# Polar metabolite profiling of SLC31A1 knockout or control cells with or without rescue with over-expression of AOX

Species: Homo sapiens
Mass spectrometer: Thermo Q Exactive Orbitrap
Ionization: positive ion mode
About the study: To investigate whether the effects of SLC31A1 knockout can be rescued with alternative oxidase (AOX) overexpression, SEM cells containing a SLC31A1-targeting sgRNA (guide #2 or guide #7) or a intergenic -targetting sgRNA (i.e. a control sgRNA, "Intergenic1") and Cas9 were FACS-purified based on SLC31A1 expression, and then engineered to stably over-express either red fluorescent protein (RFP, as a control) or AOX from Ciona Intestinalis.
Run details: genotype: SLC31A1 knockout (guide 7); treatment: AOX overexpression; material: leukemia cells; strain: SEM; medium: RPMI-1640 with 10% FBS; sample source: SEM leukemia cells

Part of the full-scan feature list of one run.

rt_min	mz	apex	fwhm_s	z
1.63	352.159	1.3e6	9	1
1.63	716.553	5.8e5	19	1
1.63	118.065	5.8e5	19	-
1.63	360.180	5.2e5	24	-
1.63	415.210	3.9e5	12	-
1.66	718.569	1.9e6	24	1
1.66	311.185	1.6e6	12	1
1.66	171.138	5.1e5	40	-
1.66	650.435	4.9e5	16	1
1.66	822.631	4.1e5	27	1
1.66	776.574	3.4e5	9	1
1.66	84.507	3.3e5	9	-
1.68	761.580	1.4e7	27	-
1.68	734.563	3.2e6	27	1
1.68	746.602	2.1e6	45	1
1.68	814.625	1.2e6	46	1
1.68	747.569	1.2e6	34	-
1.68	530.288	1.1e6	12	1
1.68	87.399	9.6e5	18	-
1.68	763.589	8.5e5	34	1
1.68	862.619	7.0e5	25	1
1.68	839.625	5.8e5	27	1
1.68	720.547	4.2e5	24	1
1.68	678.464	4.1e5	16	1
1.68	798.626	4.0e5	37	-
1.68	692.552	3.8e5	21	1
1.68	676.447	3.6e5	16	1
1.71	788.608	9.5e6	48	1
1.71	703.569	7.7e6	21	1
1.71	774.592	1.3e6	33	1
1.71	701.551	9.7e5	15	1
1.71	184.073	7.2e5	25	-
1.71	772.613	6.4e5	46	1
1.71	675.536	4.5e5	15	-
1.71	78.174	3.9e5	18	-
1.73	572.332	3.6e5	12	1
1.76	309.226	4.7e5	22	-
1.78	524.371	1.4e6	12	1
1.78	522.355	3.7e5	12	1
1.81	251.185	7.3e5	31	-
1.83	790.615	1.1e6	49	1
1.83	496.339	6.4e5	12	1
1.90	84.508	9.0e5	10	-
1.93	87.623	3.9e5	18	-
1.93	748.608	3.2e5	52	-
1.95	774.629	4.7e5	51	-
1.98	264.078	8.5e5	28	1
2.00	228.196	1.9e6	49	1
2.00	87.623	3.3e5	23	-
2.03	335.105	1.7e6	31	1
2.03	160.043	1.3e6	34	1
2.03	176.071	7.1e5	31	-
2.10	459.067	1.9e6	16	1
2.10	244.190	1.6e6	25	1
2.13	226.180	2.7e6	25	1
2.13	813.678	4.5e5	47	-
2.20	83.060	1.1e6	179	-
2.20	212.164	4.4e5	15	1
2.23	184.060	9.4e5	11	1
2.23	222.032	5.1e5	12	-
2.25	445.051	5.5e5	9	1
2.28	192.159	2.5e6	18	1
2.28	238.082	5.2e5	14	1
2.30	239.066	1.4e6	14	-
2.30	239.149	1.3e6	14	1
2.30	256.175	3.3e5	18	-
2.35	167.081	1.6e6	5	-
2.40	195.123	2.7e6	32	1
2.43	121.076	5.8e5	17	1
2.43	139.087	3.3e5	32	-
2.48	167.081	5.2e6	30	1
2.48	114.091	4.8e5	35	-
2.51	138.091	7.7e5	29	1
2.51	149.071	5.0e5	32	1
2.51	431.035	4.0e5	34	-
2.58	151.096	1.2e6	30	1
2.58	168.123	4.2e5	30	-
2.71	144.982	9.0e5	36	-
2.76	417.020	7.0e5	30	1
2.81	155.082	8.3e5	18	1
2.81	104.071	3.7e5	65	-
2.86	123.055	1.2e6	15	1
2.99	482.904	4.3e5	27	1
3.09	466.906	1.9e6	19	1
3.11	878.870	1.4e6	16	1
3.14	873.915	1.7e6	16	1
3.16	450.932	4.4e6	19	1
3.16	137.071	3.4e5	18	-
3.19	289.091	2.3e6	16	1
3.19	127.039	1.9e6	16	1
3.21	185.092	1.1e7	19	1
3.21	201.087	4.2e5	16	1
3.26	477.949	1.3e6	51	1
3.29	170.081	1.0e6	18	1
3.34	113.071	3.8e5	16	-
3.44	445.976	2.9e7	64	1
3.44	239.066	6.2e5	34	1
3.44	410.939	5.3e5	63	1
3.44	841.941	4.3e5	58	1
3.46	232.154	8.1e5	22	-
3.51	186.076	4.2e5	42	-
3.76	257.077	4.5e6	64	-
3.76	180.087	2.5e6	37	1
3.76	172.060	3.6e5	27	1
3.83	74.060	4.7e5	16	-
3.88	343.112	6.3e5	46	1
3.88	258.080	5.0e5	64	-
4.03	143.081	1.3e6	21	1
4.06	136.062	8.9e5	12	1
4.20	289.055	4.0e6	30	1
4.23	114.066	5.2e5	19	1
4.28	117.085	5.7e5	19	1
4.40	120.065	4.9e5	21	-
4.60	83.060	8.1e5	7	-
4.65	378.967	6.2e5	68	1
4.70	120.081	1.1e6	21	1
4.72	83.060	9.3e5	12	-
4.75	176.113	7.7e6	27	-
4.75	129.105	3.8e6	27	-
4.75	166.086	3.3e6	27	1
4.77	175.110	5.8e5	24	-
4.77	128.101	3.3e5	25	-
4.80	89.997	5.6e5	46	-
4.82	414.004	4.6e7	70	1
4.82	809.973	1.2e7	70	1
4.82	202.071	8.2e5	25	1
4.82	88.076	4.8e5	16	-
4.90	83.060	8.5e5	13	-
4.92	120.081	8.4e5	24	-
4.92	413.982	4.0e5	52	-
4.95	413.976	3.4e5	59	1
4.97	413.993	6.7e5	30	-
4.97	130.159	3.9e5	21	1
5.02	220.118	2.2e6	73	1
5.07	129.105	2.2e6	13	-
5.07	353.115	9.8e5	7	1
5.07	275.076	5.7e5	9	1
5.10	173.092	1.4e6	22	1
5.10	415.097	5.5e5	10	1
5.12	139.119	3.3e6	6	-
5.12	301.048	8.8e5	21	1
5.19	158.118	4.0e5	45	-
5.27	192.087	1.7e6	27	1
5.27	148.060	4.6e5	94	-
5.29	139.119	8.9e6	30	1
5.29	132.102	8.8e6	31	1
5.29	138.116	4.0e5	19	-
5.52	204.123	1.2e6	25	1
5.59	263.076	1.8e6	34	1
5.59	245.065	7.8e5	36	1
5.64	118.086	1.3e7	22	1
5.64	86.096	2.1e6	31	-
5.64	231.097	3.6e5	46	1
5.69	132.102	9.1e6	16	-
5.72	139.119	9.1e6	7	-
5.72	92.110	1.6e6	25	-
5.74	102.055	5.1e6	10	-
5.84	150.058	7.7e5	6	-
5.89	185.092	1.6e6	55	1
5.89	130.159	4.0e5	30	1
5.99	102.055	1.0e7	22	1
5.99	120.065	9.0e6	43	-
6.04	102.055	9.9e6	9	1
6.04	203.103	1.8e6	24	1
6.04	188.071	1.1e6	24	1
6.04	143.081	5.4e5	39	1
6.06	155.069	3.6e5	22	-
6.09	138.049	2.6e6	24	-
6.09	150.058	2.4e6	24	1
6.09	133.032	1.0e6	22	1
6.09	548.010	3.4e5	33	1
6.11	156.072	8.0e6	24	-
6.11	158.068	3.7e5	22	-
6.56	134.081	1.2e6	21	1
6.56	351.009	5.2e5	70	1
6.71	814.929	1.5e6	48	1
6.71	418.960	1.5e6	46	1
6.71	158.154	7.9e5	21	1
6.73	219.098	4.1e5	13	1
6.73	165.051	3.6e5	28	1
6.73	203.139	3.3e5	18	1
6.76	367.004	9.2e5	7	1
6.76	168.011	4.2e5	76	-
6.78	257.077	1.4e6	12	1
6.78	273.072	4.8e5	9	-
6.78	130.050	4.5e5	13	-
6.78	190.107	3.4e5	57	-
6.78	192.050	3.3e5	12	-
6.81	157.061	7.4e5	12	1
6.81	194.048	7.1e5	12	1
6.81	204.087	6.0e5	15	1
6.81	139.050	5.7e5	13	-
6.81	303.081	5.6e5	10	1
6.83	222.097	1.1e7	16	1
6.83	118.086	4.6e6	7	1
6.83	275.087	1.1e6	36	1
6.83	234.097	5.2e5	73	-
6.83	320.077	3.9e5	10	1
6.86	72.081	6.0e5	10	-
6.86	121.069	3.7e5	24	1
